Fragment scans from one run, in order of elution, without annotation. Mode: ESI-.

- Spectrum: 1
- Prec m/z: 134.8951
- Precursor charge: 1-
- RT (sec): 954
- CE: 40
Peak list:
134.8951(1.00)
99.9259(0.06)
93.0344(0.02)
END

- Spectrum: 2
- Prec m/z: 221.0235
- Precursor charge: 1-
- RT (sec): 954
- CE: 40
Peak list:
221.0239(1.00)
89.0025(0.14)
178.0158(0.03)
177.0173(0.03)
87.0063(0.03)
203.0144(0.03)
149.1404(0.02)
58.9268(0.02)
END

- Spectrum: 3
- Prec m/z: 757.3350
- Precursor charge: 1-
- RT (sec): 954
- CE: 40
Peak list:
115.9212(1.00)
130.9449(0.37)
302.2759(0.27)
302.3160(0.18)
379.0562(0.08)
203.8874(0.08)
END

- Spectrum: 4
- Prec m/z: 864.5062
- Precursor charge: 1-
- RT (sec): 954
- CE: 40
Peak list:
115.9210(1.00)
130.9448(0.43)
302.2907(0.19)
78.9594(0.09)
283.2661(0.06)
732.4342(0.05)
315.2303(0.05)
186.0549(0.05)
223.9157(0.04)
END

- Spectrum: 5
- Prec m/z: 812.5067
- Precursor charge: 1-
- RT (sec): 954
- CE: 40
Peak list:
283.2654(1.00)
78.9594(0.87)
281.2498(0.50)
812.5186(0.33)
59.0141(0.30)
642.7896(0.28)
214.1436(0.28)
172.9645(0.26)
171.9652(0.24)
90.0667(0.21)
END

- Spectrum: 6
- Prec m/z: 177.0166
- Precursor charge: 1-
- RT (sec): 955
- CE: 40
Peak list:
59.0139(1.00)
118.9249(0.78)
146.8987(0.68)
98.0596(0.45)
172.9625(0.42)
101.9652(0.41)
163.0044(0.39)
END

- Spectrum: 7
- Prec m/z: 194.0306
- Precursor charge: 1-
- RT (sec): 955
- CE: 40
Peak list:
175.7411(1.00)
131.0145(0.93)
92.4964(0.90)
57.5107(0.88)
110.2322(0.81)
187.2898(0.77)
50.4736(0.73)
END

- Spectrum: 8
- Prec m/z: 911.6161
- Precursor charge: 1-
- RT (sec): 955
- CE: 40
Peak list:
302.2759(1.00)
607.3699(0.52)
715.5386(0.46)
78.9595(0.40)
626.6378(0.37)
95.1221(0.36)
810.3764(0.35)
356.4370(0.34)
432.4295(0.34)
210.2536(0.33)
END

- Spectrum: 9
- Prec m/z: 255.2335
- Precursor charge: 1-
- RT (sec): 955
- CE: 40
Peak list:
255.2337(1.00)
255.2998(0.01)
END

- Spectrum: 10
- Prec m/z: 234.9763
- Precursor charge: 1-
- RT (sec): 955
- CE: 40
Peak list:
59.0140(1.00)
207.9525(0.05)
148.9400(0.04)
234.9760(0.04)
END

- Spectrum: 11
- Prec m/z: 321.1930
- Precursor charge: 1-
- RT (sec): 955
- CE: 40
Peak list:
321.1926(1.00)
76.9703(0.50)
303.1819(0.40)
94.9811(0.13)
305.1609(0.08)
150.9917(0.06)
287.1504(0.06)
152.9698(0.04)
123.1671(0.04)
127.8518(0.04)
61.9270(0.04)
END

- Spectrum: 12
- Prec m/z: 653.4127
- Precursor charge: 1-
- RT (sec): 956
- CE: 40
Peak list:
409.1900(1.00)
653.4075(0.58)
302.2994(0.39)
507.5092(0.24)
325.6940(0.22)
294.9766(0.22)
END

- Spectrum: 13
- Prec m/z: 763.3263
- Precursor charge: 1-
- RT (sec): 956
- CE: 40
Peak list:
274.8818(1.00)
519.0989(0.33)
501.0902(0.26)
172.9529(0.17)
514.6889(0.16)
520.8474(0.16)
58.9542(0.15)
END

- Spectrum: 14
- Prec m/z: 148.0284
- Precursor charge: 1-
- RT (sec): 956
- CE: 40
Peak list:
63.5267(1.00)
102.1416(0.92)
93.4463(0.86)
63.5231(0.85)
79.7273(0.85)
END

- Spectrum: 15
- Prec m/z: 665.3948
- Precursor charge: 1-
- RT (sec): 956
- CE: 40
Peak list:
665.3885(1.00)
651.3799(0.99)
356.0828(0.59)
273.0217(0.59)
415.2496(0.56)
245.2613(0.55)
188.8038(0.53)
327.8315(0.52)
73.9821(0.50)
END

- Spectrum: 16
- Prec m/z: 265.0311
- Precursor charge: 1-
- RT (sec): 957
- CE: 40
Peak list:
133.0097(1.00)
265.0301(0.23)
131.0140(0.22)
221.0227(0.22)
96.9601(0.21)
80.9653(0.11)
210.2070(0.11)
END

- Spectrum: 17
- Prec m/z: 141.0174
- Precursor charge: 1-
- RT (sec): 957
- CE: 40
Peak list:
59.0140(1.00)
90.2707(0.24)
98.6820(0.24)
51.2831(0.22)
END

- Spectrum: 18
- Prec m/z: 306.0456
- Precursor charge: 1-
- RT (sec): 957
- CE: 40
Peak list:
302.2892(1.00)
174.0245(0.54)
175.0211(0.50)
288.0370(0.43)
164.9221(0.27)
254.7575(0.23)
END

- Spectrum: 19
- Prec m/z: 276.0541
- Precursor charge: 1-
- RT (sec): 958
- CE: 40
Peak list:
131.0141(1.00)
130.0174(0.49)
276.0552(0.42)
145.0295(0.30)
144.0326(0.26)
233.2932(0.19)
71.0195(0.17)
END

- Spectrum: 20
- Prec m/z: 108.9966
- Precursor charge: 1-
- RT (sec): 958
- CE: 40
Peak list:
76.9703(1.00)
94.9808(0.27)
108.9965(0.27)
90.9857(0.08)
60.9753(0.05)
END

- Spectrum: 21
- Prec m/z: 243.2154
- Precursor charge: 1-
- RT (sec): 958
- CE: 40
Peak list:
243.2157(1.00)
142.9253(0.18)
141.9288(0.13)
227.1830(0.09)
190.8171(0.07)
107.8593(0.06)
80.9708(0.06)
85.9515(0.05)
END

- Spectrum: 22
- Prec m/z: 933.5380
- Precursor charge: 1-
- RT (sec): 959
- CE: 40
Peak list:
933.5326(1.00)
78.9592(0.52)
832.4748(0.37)
320.6623(0.37)
242.0740(0.36)
241.0139(0.34)
712.7245(0.33)
252.0939(0.32)
260.9016(0.32)
83.0688(0.31)
END

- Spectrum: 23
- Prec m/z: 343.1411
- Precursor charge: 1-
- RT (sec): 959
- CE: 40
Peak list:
343.1408(1.00)
99.9260(0.46)
302.3016(0.45)
177.9037(0.35)
176.8944(0.22)
333.0857(0.19)
136.8274(0.18)
END

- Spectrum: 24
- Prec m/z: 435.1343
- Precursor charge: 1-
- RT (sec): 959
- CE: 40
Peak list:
435.1315(1.00)
96.4135(0.34)
69.7726(0.29)
56.5873(0.29)
163.0271(0.27)
200.5139(0.27)
154.7624(0.27)
END

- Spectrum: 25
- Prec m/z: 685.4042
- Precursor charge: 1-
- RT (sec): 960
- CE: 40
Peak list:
381.1601(1.00)
625.3826(0.51)
363.1504(0.37)
302.3016(0.08)
365.1276(0.08)
210.9566(0.06)
423.1147(0.05)
441.1217(0.05)
END

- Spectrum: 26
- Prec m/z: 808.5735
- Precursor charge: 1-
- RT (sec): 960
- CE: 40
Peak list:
255.2339(1.00)
78.9593(0.38)
673.4827(0.20)
419.2574(0.18)
125.0012(0.15)
152.9970(0.07)
302.3034(0.06)
END

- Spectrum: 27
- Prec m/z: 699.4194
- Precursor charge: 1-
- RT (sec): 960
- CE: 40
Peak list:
281.2495(1.00)
395.1758(0.42)
639.3965(0.40)
255.2338(0.39)
455.1389(0.37)
423.1151(0.34)
78.9592(0.20)
343.1736(0.18)
154.8700(0.17)
END

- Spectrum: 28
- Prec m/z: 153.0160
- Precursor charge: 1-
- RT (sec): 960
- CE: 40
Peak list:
133.0097(1.00)
153.0164(0.21)
78.9592(0.07)
134.0089(0.06)
END

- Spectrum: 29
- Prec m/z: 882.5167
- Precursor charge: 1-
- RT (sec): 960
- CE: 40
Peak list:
78.9592(1.00)
283.2649(0.60)
152.9964(0.59)
795.4837(0.47)
882.5132(0.33)
302.2954(0.31)
419.2600(0.20)
146.1578(0.16)
760.9935(0.16)
159.2084(0.16)
227.7376(0.15)
765.2001(0.14)
526.2624(0.14)
END

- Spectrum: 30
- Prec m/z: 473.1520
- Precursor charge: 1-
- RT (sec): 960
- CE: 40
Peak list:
473.1526(1.00)
302.2956(0.24)
228.9288(0.14)
423.1138(0.12)
270.9235(0.09)
455.1415(0.08)
73.0721(0.08)
154.8363(0.07)
END

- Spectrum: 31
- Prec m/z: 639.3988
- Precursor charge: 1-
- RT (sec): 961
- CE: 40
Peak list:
395.1756(1.00)
639.3986(0.31)
363.1506(0.29)
END

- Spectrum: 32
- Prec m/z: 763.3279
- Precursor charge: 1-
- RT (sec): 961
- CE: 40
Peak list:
274.8827(1.00)
302.2926(0.77)
501.0934(0.33)
519.1006(0.31)
345.8576(0.22)
59.8951(0.19)
552.7828(0.18)
508.0563(0.18)
END

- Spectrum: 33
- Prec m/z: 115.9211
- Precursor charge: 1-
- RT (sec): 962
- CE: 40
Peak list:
115.9210(1.00)
99.9261(0.38)
END

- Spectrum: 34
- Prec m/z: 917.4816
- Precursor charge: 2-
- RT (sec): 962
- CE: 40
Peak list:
917.4820(1.00)
290.0893(0.28)
1544.8710(0.16)
1545.8577(0.12)
126.0561(0.05)
142.0512(0.04)
154.0513(0.04)
581.1863(0.04)
283.2655(0.04)
302.3071(0.03)
843.5548(0.03)
1253.7634(0.03)
308.2955(0.03)
895.4838(0.02)
END

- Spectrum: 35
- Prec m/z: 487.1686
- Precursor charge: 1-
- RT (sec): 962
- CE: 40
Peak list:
487.1694(1.00)
455.1413(0.16)
242.9469(0.15)
423.1158(0.13)
302.2846(0.13)
439.1104(0.11)
376.1045(0.11)
469.1499(0.09)
430.0057(0.09)
98.0944(0.09)
436.0118(0.09)
68.9064(0.08)
END

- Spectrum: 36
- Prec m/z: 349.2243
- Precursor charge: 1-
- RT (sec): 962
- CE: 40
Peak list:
349.2239(1.00)
302.3037(0.31)
317.1979(0.19)
149.0095(0.11)
215.9171(0.11)
317.3628(0.09)
67.0610(0.08)
313.2457(0.08)
64.8905(0.08)
END

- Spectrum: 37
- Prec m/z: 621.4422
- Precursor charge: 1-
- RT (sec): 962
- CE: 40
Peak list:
302.2836(1.00)
59.0137(0.43)
120.0738(0.31)
204.4729(0.28)
149.7688(0.23)
117.8042(0.22)
73.7403(0.22)
END

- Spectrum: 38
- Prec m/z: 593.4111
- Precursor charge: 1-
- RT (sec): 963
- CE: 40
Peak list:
302.2750(1.00)
302.3146(0.97)
352.1308(0.49)
277.8139(0.48)
219.1144(0.43)
237.7913(0.40)
END

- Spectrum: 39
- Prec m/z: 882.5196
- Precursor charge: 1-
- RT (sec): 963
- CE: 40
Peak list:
78.9593(1.00)
283.2651(0.66)
152.9962(0.55)
795.4788(0.54)
882.5126(0.40)
302.2701(0.39)
302.3104(0.31)
464.4898(0.17)
101.1364(0.17)
604.0544(0.17)
99.1130(0.14)
END

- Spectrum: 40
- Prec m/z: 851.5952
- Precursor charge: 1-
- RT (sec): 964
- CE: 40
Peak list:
607.3704(1.00)
851.5949(0.86)
363.1488(0.37)
591.3393(0.31)
302.2885(0.31)
437.1685(0.25)
707.6021(0.13)
END

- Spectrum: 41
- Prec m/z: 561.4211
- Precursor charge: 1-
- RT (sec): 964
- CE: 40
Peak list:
561.4213(1.00)
302.2830(0.27)
129.9028(0.09)
414.2427(0.08)
245.9532(0.07)
202.9808(0.07)
203.0125(0.07)
178.1687(0.06)
END

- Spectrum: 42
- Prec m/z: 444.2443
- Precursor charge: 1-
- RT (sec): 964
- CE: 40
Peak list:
302.2928(1.00)
444.2416(0.74)
92.3958(0.22)
138.2295(0.21)
66.4566(0.17)
END

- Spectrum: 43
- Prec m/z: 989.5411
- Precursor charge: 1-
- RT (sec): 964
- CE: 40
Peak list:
501.0910(1.00)
302.2849(0.34)
745.3170(0.26)
727.3075(0.23)
684.8866(0.13)
175.0992(0.10)
492.4923(0.10)
106.0576(0.08)
END

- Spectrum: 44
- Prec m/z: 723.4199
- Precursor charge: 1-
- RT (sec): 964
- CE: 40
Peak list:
479.1936(1.00)
302.2997(0.83)
501.8500(0.25)
252.1539(0.23)
706.5729(0.23)
396.8015(0.18)
60.8992(0.17)
54.9325(0.16)
END

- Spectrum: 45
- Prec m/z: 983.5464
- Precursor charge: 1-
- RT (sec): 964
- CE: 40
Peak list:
115.9212(1.00)
130.9450(0.28)
302.2852(0.25)
405.2366(0.12)
155.9013(0.11)
450.4187(0.11)
454.7361(0.10)
END

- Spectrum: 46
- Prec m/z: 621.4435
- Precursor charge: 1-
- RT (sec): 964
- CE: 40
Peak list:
466.9413(1.00)
496.3746(0.93)
538.0283(0.92)
59.0138(0.80)
188.8127(0.77)
END

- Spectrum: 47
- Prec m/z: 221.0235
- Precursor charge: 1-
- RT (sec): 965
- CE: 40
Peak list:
221.0238(1.00)
89.0025(0.14)
87.0068(0.03)
199.2064(0.03)
178.0158(0.03)
72.9612(0.02)
82.0588(0.02)
190.9699(0.02)
END

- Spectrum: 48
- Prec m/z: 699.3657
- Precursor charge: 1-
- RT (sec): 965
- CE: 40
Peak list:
281.2494(1.00)
255.2339(0.64)
699.3611(0.34)
302.2996(0.11)
78.9594(0.10)
395.1759(0.08)
455.1453(0.06)
639.3942(0.06)
363.1517(0.05)
423.1164(0.05)
END

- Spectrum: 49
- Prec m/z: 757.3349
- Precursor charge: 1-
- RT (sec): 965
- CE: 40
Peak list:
115.9210(1.00)
130.9441(0.35)
302.2852(0.20)
78.9593(0.13)
621.6478(0.08)
431.2839(0.08)
555.2756(0.07)
END

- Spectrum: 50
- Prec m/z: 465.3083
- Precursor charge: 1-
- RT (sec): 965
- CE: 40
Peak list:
59.0141(1.00)
302.2952(0.66)
300.9618(0.24)
180.4581(0.21)
133.6212(0.18)
END

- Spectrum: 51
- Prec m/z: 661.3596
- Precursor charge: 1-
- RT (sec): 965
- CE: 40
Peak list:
633.3463(1.00)
302.2864(0.84)
321.8909(0.79)
149.1170(0.72)
51.9288(0.70)
END

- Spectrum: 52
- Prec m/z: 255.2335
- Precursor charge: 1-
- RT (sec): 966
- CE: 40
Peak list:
255.2337(1.00)
255.1578(0.01)
255.1669(0.01)
255.3206(0.01)
255.2978(0.01)
END

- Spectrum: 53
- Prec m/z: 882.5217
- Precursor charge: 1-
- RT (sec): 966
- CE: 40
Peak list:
78.9593(1.00)
302.2973(0.77)
152.9967(0.56)
882.5270(0.45)
283.2659(0.41)
795.4888(0.33)
255.2344(0.21)
777.2670(0.21)
302.2601(0.20)
538.6479(0.20)
531.8771(0.19)
END

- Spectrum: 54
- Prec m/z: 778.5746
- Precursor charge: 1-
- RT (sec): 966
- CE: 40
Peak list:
255.2343(1.00)
281.2507(0.35)
718.5322(0.21)
78.9592(0.18)
744.5447(0.16)
310.8331(0.09)
80.9552(0.09)
579.7454(0.09)
115.8567(0.09)
502.7249(0.08)
END

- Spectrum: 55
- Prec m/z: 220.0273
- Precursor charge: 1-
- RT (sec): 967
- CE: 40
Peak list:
220.0273(1.00)
89.0023(0.08)
88.0064(0.05)
80.9666(0.03)
END

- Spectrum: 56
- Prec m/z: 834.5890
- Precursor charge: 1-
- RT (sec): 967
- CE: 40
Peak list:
281.2494(1.00)
78.9593(0.84)
255.2339(0.83)
283.2650(0.47)
699.4980(0.37)
152.9964(0.32)
419.2576(0.32)
125.0014(0.30)
747.4988(0.15)
673.4800(0.09)
758.5681(0.09)
437.2670(0.09)
445.2711(0.09)
732.4899(0.07)
END

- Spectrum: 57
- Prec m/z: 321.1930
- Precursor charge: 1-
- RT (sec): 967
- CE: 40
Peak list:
321.1930(1.00)
303.1827(0.47)
76.9704(0.46)
302.2808(0.13)
94.9809(0.08)
150.9896(0.08)
305.1626(0.08)
287.1514(0.06)
61.0367(0.04)
200.1213(0.04)
END

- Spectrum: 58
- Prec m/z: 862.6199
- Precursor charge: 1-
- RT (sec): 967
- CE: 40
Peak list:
78.9592(1.00)
281.2490(0.90)
302.2857(0.87)
283.2645(0.70)
727.5263(0.33)
405.9083(0.28)
125.0006(0.28)
168.0471(0.26)
235.1137(0.25)
442.1466(0.25)
END

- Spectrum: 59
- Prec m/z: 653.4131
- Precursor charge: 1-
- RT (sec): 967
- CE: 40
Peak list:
409.1922(1.00)
653.4119(0.55)
302.2915(0.16)
379.4338(0.11)
265.8805(0.09)
237.8074(0.09)
453.5326(0.09)
494.8334(0.09)
END

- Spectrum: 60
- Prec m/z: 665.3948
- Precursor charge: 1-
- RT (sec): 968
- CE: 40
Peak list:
302.3024(1.00)
665.3922(0.75)
302.2664(0.46)
651.3804(0.36)
421.1703(0.28)
542.2535(0.28)
406.3758(0.25)
452.7033(0.25)
70.0530(0.24)
550.9474(0.22)
356.3432(0.22)
END

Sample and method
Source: Mus musculus
Instrument: Thermo Q Exactive HF hybrid Orbitrap
Sample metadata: strain: FVB129 (wild-type control for FMR1); genotype: wild type; material: anterior cingulate cortex; sample source: Anterior Cingulate Cortex; treatment: WT; chromatography: Reversed phase; Thermo Hypersil GOLD aQ (100 x 2.1mm,1.9um)
Dataset: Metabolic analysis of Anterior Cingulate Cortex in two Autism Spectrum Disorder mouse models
